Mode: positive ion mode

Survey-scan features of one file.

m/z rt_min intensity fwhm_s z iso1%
317.208 15.96 1.2e2 5 - -
622.272 15.96 1.2e2 7 - -
623.280 15.97 2.1e2 7 1 42
617.415 15.98 2.0e2 5 1 41
939.591 15.98 1.0e2 12 - -
181.121 15.98 1.5e2 6 1 16
937.583 15.99 4.9e2 12 - -
310.304 16.00 7.7e2 7 1 27
938.586 16.02 2.7e2 12 - -
591.494 16.02 2.6e2 12 1 41
953.557 16.02 1.4e2 13 - -
932.626 16.03 3.1e2 12 1 62
336.324 16.14 1.4e2 4 1 27
336.321 16.16 1.5e2 6 - -
106.906 16.16 1.1e2 47 - -
409.378 16.17 1.0e2 14 1 36
570.502 16.20 1.2e2 6 1 43
433.325 16.24 1.5e2 6 1 32
738.544 16.24 1.3e2 4 1 41
367.331 16.25 3.8e2 9 1 29
717.563 16.25 1.2e2 3 - -
629.274 16.27 4.4e2 6 - -
645.250 16.28 2.4e2 6 - -
610.882 16.28 1.1e2 7 - -
608.538 16.29 2.1e2 5 - -
654.273 16.29 1.7e2 6 - -
1235.548 16.29 1.5e2 3 1 100
638.272 16.30 4.3e2 7 - -
612.253 16.30 2.6e2 5 1 29
694.282 16.30 2.0e2 6 - -
595.248 16.30 1.4e2 5 1 49
1212.561 16.30 1.2e2 6 - -
669.270 16.30 1.0e2 6 1 66
609.290 16.31 8.3e3 6 1 31
607.864 16.31 8.2e3 5 - -
608.001 16.31 8.1e3 5 - -
608.855 16.31 7.8e3 4 1 16
610.055 16.31 5.6e3 4 2 71
606.275 16.31 4.2e3 7 - -
609.551 16.31 4.0e3 4 - -
1213.564 16.31 3.5e3 5 1 79
639.278 16.31 2.4e3 6 1 42
655.273 16.31 1.6e3 6 1 47
610.753 16.31 9.5e2 4 2 115
623.284 16.31 9.4e2 6 1 41
673.284 16.31 5.8e2 5 1 43
611.743 16.31 3.6e2 4 1 35
689.278 16.31 3.6e2 6 1 50
605.271 16.31 3.6e2 8 - -
637.266 16.31 3.2e2 6 - -
667.276 16.31 2.2e2 6 - -
701.278 16.31 2.1e2 6 1 46
1229.559 16.31 1.7e2 5 1 77
687.267 16.31 1.5e2 7 1 51
683.276 16.31 1.3e2 4 1 66
622.277 16.31 6.3e2 6 - -
671.268 16.31 4.1e2 7 1 53
705.272 16.31 2.0e2 6 1 43
612.047 16.31 1.9e2 6 - -
695.278 16.31 1.5e2 6 - -
685.278 16.31 1.5e2 4 - -
683.268 16.31 1.4e2 6 1 60
712.293 16.31 1.2e2 5 - -
1257.555 16.31 1.2e2 5 1 84
678.285 16.31 1.1e2 6 1 56
717.270 16.31 1.1e2 5 - -
651.278 16.32 1.7e3 6 1 38
621.271 16.32 5.3e2 6 - -
696.290 16.32 1.1e2 6 - -
608.548 16.35 1.1e2 3 - -
554.510 16.36 1.7e2 7 - -
832.629 16.36 1.1e2 5 1 47
585.446 16.37 1.2e3 5 1 41
926.579 16.37 7.6e2 5 1 53
931.534 16.37 5.2e2 5 1 58
947.506 16.37 1.7e2 7 1 62
860.491 16.38 1.1e2 5 - -
541.386 16.38 1.1e2 5 1 47
716.563 16.39 2.9e2 9 1 46
900.524 16.39 1.4e2 5 1 47
905.483 16.39 1.0e2 5 1 60
788.606 16.40 1.4e2 6 1 42
744.575 16.44 1.1e2 4 - -
700.551 16.47 1.2e2 7 1 57
656.528 16.51 1.2e2 6 - -
612.502 16.53 1.2e2 6 1 45
568.473 16.57 1.0e2 6 1 35
345.241 16.58 3.8e2 8 1 24
377.213 16.64 1.4e2 3 1 25
391.276 16.66 1.6e3 5 1 32
149.022 16.66 3.3e2 5 1 12
279.156 16.66 1.4e2 5 1 17
371.309 16.69 7.4e2 5 1 25
101.067 16.76 6.0e2 144 - -
738.512 16.88 1.2e2 4 - -
738.475 16.93 2.3e2 2 1 57
698.439 16.93 1.6e2 4 - -
658.411 16.93 1.1e2 4 - -
720.409 16.93 1.0e2 2 1 26
785.456 16.94 3.0e2 8 1 60
764.526 16.95 2.2e3 8 1 48
769.483 16.95 5.0e2 7 1 49
501.355 16.95 1.6e2 6 - -
855.398 16.96 4.0e2 6 1 43
461.321 16.96 1.1e2 8 - -
729.495 16.97 1.1e2 4 1 46
831.564 16.97 1.1e2 6 1 52
848.577 16.97 1.1e2 3 - -
826.543 16.97 1.0e2 5 - -
585.441 16.97 5.0e3 6 1 47
307.222 16.97 5.8e2 5 - -
567.436 16.97 4.6e2 5 1 44
792.557 16.97 3.9e2 5 1 48
853.398 16.97 3.6e2 6 1 51
790.541 16.97 3.6e2 4 1 46
747.498 16.97 1.1e2 6 1 42
335.252 16.98 6.0e2 5 1 27
788.513 17.00 1.2e2 3 - -
338.328 17.01 2.3e3 2 - -
339.339 17.01 8.9e2 5 - -
541.384 17.01 1.6e2 9 1 40
340.347 17.01 1.5e2 5 - -
738.474 17.02 2.7e2 5 1 44
658.414 17.02 1.3e2 4 - -
720.413 17.02 1.1e2 4 - -
698.444 17.03 1.9e2 5 1 40
952.594 17.03 1.1e2 5 1 63
517.293 17.11 1.5e2 10 - -
519.294 17.12 1.4e2 9 1 36
613.478 17.15 8.1e2 13 1 41
954.610 17.16 6.7e2 13 1 58
959.567 17.16 1.7e2 13 1 54
928.563 17.16 1.2e2 21 - -
391.279 17.17 1.2e2 15 - -
975.544 17.18 1.1e2 17 - -
108.906 17.18 1.1e2 48 - -
149.929 17.24 3.4e2 48 - -
147.930 17.27 3.6e2 48 - -
106.906 17.34 1.0e2 41 - -
771.500 17.43 1.8e2 3 1 39
766.541 17.44 8.9e2 3 1 47
587.462 17.44 7.4e2 4 1 43
787.469 17.44 1.4e2 4 - -
778.512 17.46 2.3e2 4 1 46
777.494 17.46 2.2e2 3 - -
677.425 17.46 1.2e2 3 1 54
820.591 17.48 1.6e2 4 1 60
882.428 17.48 1.1e2 5 - -
792.556 17.49 1.7e3 5 1 50
881.429 17.49 2.6e2 4 1 50
595.469 17.49 1.9e2 4 - -
818.567 17.49 1.3e2 3 - -
613.475 17.50 2.6e3 4 1 46
335.253 17.50 4.7e2 4 1 24
797.514 17.50 3.1e2 5 1 51
813.488 17.50 2.4e2 5 1 46
489.348 17.50 1.2e2 5 1 36
529.385 17.51 1.5e2 5 1 42
569.417 17.51 1.5e2 5 - -
686.447 17.51 1.2e2 6 - -
489.353 17.51 1.1e2 7 1 40
726.474 17.51 1.5e2 6 - -
748.444 17.51 1.1e2 8 - -
182.189 17.57 1.0e2 5 - -
102.125 17.59 4.2e2 5 1 12
144.981 17.60 1.4e2 11 - -
429.367 17.72 2.3e2 5 1 36
959.559 17.80 6.7e3 2 1 58
754.536 17.80 2.9e3 2 1 44
975.534 17.80 2.0e3 2 - -
732.553 17.80 1.1e3 2 1 46
954.604 17.80 3.4e2 3 - -
968.611 17.80 2.5e2 2 - -
834.482 17.81 4.6e2 2 1 53
1039.501 17.81 3.9e2 2 - -
112.016 17.81 3.9e2 3 - -
613.476 17.81 3.5e2 4 1 40
570.503 17.81 2.9e2 3 - -
295.881 17.81 2.7e2 3 - -
1042.517 17.81 1.8e2 2 - -
863.517 17.81 1.7e2 2 - -
966.525 17.81 1.5e2 2 - -
782.556 17.81 1.4e2 2 - -
757.551 17.81 1.3e2 3 - -
993.488 17.81 1.0e2 3 - -
291.883 17.82 8.5e2 2 - -
497.242 17.82 7.7e2 3 2 56
250.859 17.82 7.4e2 2 - -
293.880 17.82 6.5e2 2 - -
186.979 17.82 6.1e2 3 - -
252.853 17.82 6.0e2 2 - -
498.243 17.82 5.0e2 3 2 58
659.355 17.82 3.8e2 3 1 39
394.731 17.82 3.4e2 2 2 58
100.960 17.82 1.9e2 4 - -
274.897 17.82 1.9e2 3 - -
116.958 17.82 1.7e2 4 - -
335.148 17.82 1.4e2 3 - -
273.889 17.82 1.3e2 2 - -
100.505 17.83 1.2e3 6 - -
111.016 17.83 6.9e2 5 - -
139.986 17.83 6.2e2 4 - -
138.977 17.83 5.1e2 5 - -
117.959 17.83 4.5e2 5 1 16
144.978 17.83 3.0e2 4 - -
101.507 17.83 2.9e2 4 - -
101.010 17.83 2.5e2 5 - -
133.976 17.83 1.8e2 4 - -
103.960 17.83 1.7e2 5 - -
267.891 17.83 1.6e2 2 - -
111.521 17.83 1.3e2 4 - -
153.960 17.83 1.1e2 6 - -
115.962 17.84 7.4e2 8 - -
100.012 17.84 2.5e2 7 - -
223.985 17.84 1.5e2 6 - -
154.966 17.84 4.4e2 9 - -
137.964 17.84 2.5e2 8 - -
182.961 17.85 4.7e2 5 1 18
140.951 17.86 4.6e2 8 - -
178.990 17.86 1.8e2 8 - -
108.962 17.86 1.8e2 9 - -
126.969 17.86 1.1e2 10 - -
155.969 17.87 1.1e2 8 - -
133.929 17.88 3.9e2 3 - -
131.930 17.88 3.9e2 3 - -
172.955 17.88 2.8e2 3 - -
174.955 17.88 2.4e2 5 - -
135.927 17.88 1.7e2 3 - -
176.954 17.88 1.4e2 4 - -
149.989 17.89 1.0e2 10 - -
182.967 17.90 3.5e2 2 - -
114.963 17.96 2.0e2 29 - -
112.958 17.96 1.1e2 16 - -
142.961 17.97 1.8e2 43 - -
139.963 17.97 1.5e2 14 - -
258.878 17.98 2.4e2 9 - -
110.017 17.99 1.2e2 9 - -
246.858 18.01 5.1e2 16 - -
111.969 18.01 1.6e2 19 - -
113.958 18.02 9.1e2 27 - -
253.855 18.02 1.1e2 2 - -
138.977 18.03 1.1e2 13 - -
287.883 18.05 3.5e2 18 - -
186.958 18.05 2.0e2 6 - -
159.967 18.07 1.2e2 40 - -
158.959 18.08 4.6e2 39 - -
186.957 18.09 2.3e2 6 - -
256.855 18.09 1.5e2 10 - -
257.850 18.09 1.4e2 21 - -
253.851 18.09 1.2e2 15 - -
259.855 18.10 2.1e2 16 - -
298.862 18.10 1.0e2 5 - -
130.966 18.12 1.9e2 23 - -
256.853 18.17 1.2e2 14 - -
182.975 18.18 2.2e2 4 - -
139.963 18.19 1.3e2 38 - -
384.836 18.20 1.2e2 37 - -
258.871 18.22 1.8e2 4 - -
186.955 18.26 2.0e2 6 - -
380.836 18.28 1.2e2 51 - -
186.960 18.31 2.4e2 17 - -
383.835 18.31 1.1e2 53 - -
382.835 18.33 1.3e2 43 - -
182.975 18.34 2.1e2 17 - -
386.832 18.34 1.1e2 20 - -
186.955 18.46 1.7e2 4 - -
386.837 18.47 1.1e2 36 - -
182.971 18.56 1.7e2 9 - -
182.968 18.69 1.7e2 7 - -
186.966 18.81 2.2e2 15 - -
382.837 18.81 1.0e2 17 - -
186.953 18.82 1.1e2 5 - -
182.965 18.94 1.4e2 13 - -
186.980 19.02 1.4e2 6 - -
186.966 19.17 2.3e2 6 - -
182.965 19.21 1.3e2 5 - -
186.968 19.37 2.3e2 8 - -
